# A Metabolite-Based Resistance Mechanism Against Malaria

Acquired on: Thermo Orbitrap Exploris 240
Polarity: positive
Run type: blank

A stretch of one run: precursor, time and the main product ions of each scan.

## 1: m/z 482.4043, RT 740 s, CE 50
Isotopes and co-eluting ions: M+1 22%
(251.913, 999);
(438.505, 902);
(243.891, 893);
(85.968, 863)

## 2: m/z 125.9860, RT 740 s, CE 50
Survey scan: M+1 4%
(84.960, 999);
(48.216, 886);
(57.953, 876);
(52.505, 856);
(94.477, 851);
(63.656, 772);
(65.114, 751)

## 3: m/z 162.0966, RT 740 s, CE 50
(115.088, 999);
(87.074, 201);
(162.098, 182);
(89.919, 107);
(47.000, 102)

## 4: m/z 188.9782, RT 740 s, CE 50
(95.602, 999);
(69.593, 973);
(50.058, 970);
(84.375, 956);
(82.407, 925)

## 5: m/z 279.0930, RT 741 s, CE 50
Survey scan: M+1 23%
(201.047, 999);
(258.684, 923);
(72.851, 871);
(124.679, 860);
(73.404, 848)

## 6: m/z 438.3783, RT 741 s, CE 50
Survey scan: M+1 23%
(111.115, 999);
(411.726, 882);
(234.978, 851);
(416.387, 829)

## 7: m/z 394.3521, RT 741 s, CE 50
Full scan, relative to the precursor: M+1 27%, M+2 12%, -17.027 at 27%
(221.305, 999);
(52.296, 897);
(179.796, 854);
(215.384, 802);
(237.000, 798);
(66.336, 760);
(62.700, 754);
(156.804, 720)

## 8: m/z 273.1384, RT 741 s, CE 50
(180.081, 999);
(128.564, 545);
(87.673, 530);
(269.153, 520);
(114.246, 512);
(160.031, 499);
(53.345, 489);
(125.436, 460)

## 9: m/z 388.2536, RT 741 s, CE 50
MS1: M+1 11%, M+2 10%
(66.715, 999);
(174.316, 921);
(54.123, 918);
(180.637, 856)

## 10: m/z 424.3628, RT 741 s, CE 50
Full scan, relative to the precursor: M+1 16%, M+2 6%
(89.059, 999);
(264.237, 843);
(253.178, 818);
(101.131, 782);
(61.031, 717);
(240.772, 709)

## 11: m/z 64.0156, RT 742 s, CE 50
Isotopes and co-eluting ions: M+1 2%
(42.368, 999)

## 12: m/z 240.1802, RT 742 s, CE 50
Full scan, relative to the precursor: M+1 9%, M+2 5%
(102.014, 999);
(88.755, 986);
(193.499, 919);
(105.560, 885)

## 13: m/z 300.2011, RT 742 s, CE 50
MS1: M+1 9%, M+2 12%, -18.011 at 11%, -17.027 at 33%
(57.844, 999);
(79.216, 944);
(298.592, 883);
(80.180, 859)

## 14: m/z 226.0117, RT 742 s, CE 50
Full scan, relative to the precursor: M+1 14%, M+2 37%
(162.619, 999);
(76.504, 981)

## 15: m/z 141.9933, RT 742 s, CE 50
(84.805, 999);
(73.252, 779);
(68.807, 745);
(94.211, 711)

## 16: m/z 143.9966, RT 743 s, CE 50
(72.081, 999);
(56.025, 420);
(91.105, 416);
(118.972, 350)

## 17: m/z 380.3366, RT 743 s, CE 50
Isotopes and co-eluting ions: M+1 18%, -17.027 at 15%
(73.116, 999);
(65.960, 837);
(94.796, 813);
(75.148, 795);
(358.493, 773)

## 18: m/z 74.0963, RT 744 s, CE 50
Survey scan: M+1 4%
(74.096, 999);
(46.065, 115)

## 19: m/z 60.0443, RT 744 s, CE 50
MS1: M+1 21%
(60.044, 999);
(43.018, 369);
(42.034, 22)

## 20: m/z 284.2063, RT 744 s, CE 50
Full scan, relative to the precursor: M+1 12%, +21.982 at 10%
(274.583, 999);
(50.776, 943);
(115.277, 922);
(90.273, 873);
(92.287, 872);
(73.129, 817);
(73.258, 797)

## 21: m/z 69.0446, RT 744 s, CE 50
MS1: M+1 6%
(69.045, 999);
(48.954, 120);
(58.325, 105)

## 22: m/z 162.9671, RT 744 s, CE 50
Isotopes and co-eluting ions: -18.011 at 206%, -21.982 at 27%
(138.559, 999);
(127.421, 932);
(147.432, 928);
(88.829, 768)

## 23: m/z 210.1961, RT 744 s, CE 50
(192.102, 999);
(86.514, 745)

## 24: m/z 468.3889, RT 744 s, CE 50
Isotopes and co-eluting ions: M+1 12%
(340.363, 999);
(308.908, 849);
(167.881, 819);
(139.041, 799)

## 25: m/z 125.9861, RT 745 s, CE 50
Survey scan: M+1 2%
(88.255, 999);
(59.938, 919);
(75.105, 842)

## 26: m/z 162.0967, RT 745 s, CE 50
(115.088, 999);
(75.111, 251);
(42.271, 239)

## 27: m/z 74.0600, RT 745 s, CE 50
(46.065, 999);
(74.060, 69)

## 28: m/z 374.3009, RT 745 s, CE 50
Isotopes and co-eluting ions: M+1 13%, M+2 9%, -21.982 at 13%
(73.439, 999);
(108.061, 897);
(125.387, 845);
(264.284, 829);
(53.871, 797);
(178.066, 782);
(129.263, 753)

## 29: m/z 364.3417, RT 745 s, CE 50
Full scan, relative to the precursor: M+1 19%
(102.639, 999);
(209.401, 965);
(162.077, 960);
(52.576, 938);
(100.565, 859);
(83.367, 816)

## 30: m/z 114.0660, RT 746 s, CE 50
(44.049, 999);
(114.066, 964);
(72.081, 459)

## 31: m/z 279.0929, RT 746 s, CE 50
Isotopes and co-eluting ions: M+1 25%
(279.093, 999);
(111.693, 448);
(201.047, 406);
(270.581, 404);
(94.638, 391);
(200.071, 375)

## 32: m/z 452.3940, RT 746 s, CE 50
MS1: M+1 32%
(52.292, 999);
(120.631, 946);
(191.753, 878)

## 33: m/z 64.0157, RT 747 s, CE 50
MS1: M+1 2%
(40.586, 999);
(46.848, 949);
(56.104, 945);
(42.449, 898);
(46.350, 873);
(49.773, 864);
(58.835, 856);
(48.623, 852);
(47.612, 847);
(41.694, 828);
(46.509, 809);
(54.132, 809);
(60.471, 797);
(44.605, 788)

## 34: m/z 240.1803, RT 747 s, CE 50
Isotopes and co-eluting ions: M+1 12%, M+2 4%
(181.492, 999);
(214.754, 920);
(61.775, 797)

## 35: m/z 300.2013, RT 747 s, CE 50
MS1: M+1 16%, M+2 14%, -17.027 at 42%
(71.941, 999);
(60.504, 960);
(160.655, 958);
(172.932, 854)

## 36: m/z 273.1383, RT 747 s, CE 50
(159.204, 999);
(88.668, 926);
(167.071, 914);
(55.270, 834)

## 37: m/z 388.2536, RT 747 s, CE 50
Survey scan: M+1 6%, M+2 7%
(94.816, 999);
(284.870, 919);
(93.402, 881);
(320.127, 865);
(74.288, 835);
(167.597, 821)

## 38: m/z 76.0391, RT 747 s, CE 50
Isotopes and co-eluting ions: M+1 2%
(76.039, 999);
(52.044, 532);
(61.992, 527);
(66.764, 503)

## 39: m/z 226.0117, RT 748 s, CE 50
(78.304, 999);
(186.106, 995);
(72.396, 965)

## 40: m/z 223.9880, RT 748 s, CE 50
(50.094, 999);
(126.972, 890);
(130.091, 829);
(66.516, 809)

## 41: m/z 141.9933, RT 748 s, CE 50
(90.104, 999);
(61.014, 997);
(124.098, 949)

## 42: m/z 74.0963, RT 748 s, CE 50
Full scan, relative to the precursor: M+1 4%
(74.096, 999);
(46.065, 110)

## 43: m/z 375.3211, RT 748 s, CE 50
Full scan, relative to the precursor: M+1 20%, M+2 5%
(91.416, 999);
(238.353, 921);
(276.810, 896);
(196.622, 853);
(319.578, 821);
(128.184, 772)

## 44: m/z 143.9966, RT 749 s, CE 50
(72.081, 999);
(64.903, 278);
(125.952, 264);
(58.243, 246)

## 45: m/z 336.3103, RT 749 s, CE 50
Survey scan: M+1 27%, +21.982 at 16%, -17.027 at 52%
(115.011, 999);
(84.992, 960);
(211.242, 957);
(139.953, 822)

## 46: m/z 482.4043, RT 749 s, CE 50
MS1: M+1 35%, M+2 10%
(453.879, 999);
(66.719, 726);
(385.649, 706)

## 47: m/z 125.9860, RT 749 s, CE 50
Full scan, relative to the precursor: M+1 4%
(84.960, 999);
(94.533, 541);
(57.229, 481)

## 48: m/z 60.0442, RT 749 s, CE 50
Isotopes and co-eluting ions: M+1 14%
(60.044, 999);
(43.018, 351);
(42.034, 21)

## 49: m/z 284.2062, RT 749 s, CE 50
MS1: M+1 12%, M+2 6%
(95.026, 999);
(69.561, 921);
(64.515, 846);
(91.749, 809);
(87.797, 799);
(85.350, 798);
(89.939, 791);
(114.191, 705)

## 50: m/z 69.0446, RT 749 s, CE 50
(69.045, 999);
(56.416, 89)

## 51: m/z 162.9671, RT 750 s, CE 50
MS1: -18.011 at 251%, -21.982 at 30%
(123.369, 999);
(116.960, 983);
(73.388, 865);
(75.347, 852);
(118.650, 836);
(50.704, 784)

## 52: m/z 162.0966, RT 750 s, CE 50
(115.088, 999);
(61.032, 371);
(53.234, 342)

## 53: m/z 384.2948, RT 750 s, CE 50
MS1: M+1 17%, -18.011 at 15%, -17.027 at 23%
(76.097, 999);
(59.049, 992);
(182.665, 912);
(236.912, 880);
(94.163, 858);
(170.645, 844)

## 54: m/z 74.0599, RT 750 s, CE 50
(46.065, 999);
(74.060, 75)

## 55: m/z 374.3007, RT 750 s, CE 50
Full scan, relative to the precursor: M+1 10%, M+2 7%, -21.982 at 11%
(58.495, 999);
(74.625, 979);
(90.403, 910);
(106.405, 868)

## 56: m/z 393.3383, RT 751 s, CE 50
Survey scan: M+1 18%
(322.253, 999);
(52.468, 317)

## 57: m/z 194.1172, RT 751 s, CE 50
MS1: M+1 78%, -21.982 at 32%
(135.044, 999);
(194.117, 715);
(58.065, 364);
(107.049, 302);
(176.071, 73)

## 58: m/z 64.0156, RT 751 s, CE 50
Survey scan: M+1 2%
(61.912, 999);
(48.031, 930)

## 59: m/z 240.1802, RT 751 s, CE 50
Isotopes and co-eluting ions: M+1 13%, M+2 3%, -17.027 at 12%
(221.880, 999);
(75.164, 977);
(107.075, 918);
(195.963, 900);
(71.436, 894);
(190.721, 831)

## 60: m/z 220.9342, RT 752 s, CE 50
(91.305, 999);
(117.486, 997);
(89.368, 982);
(107.742, 909);
(58.733, 771)
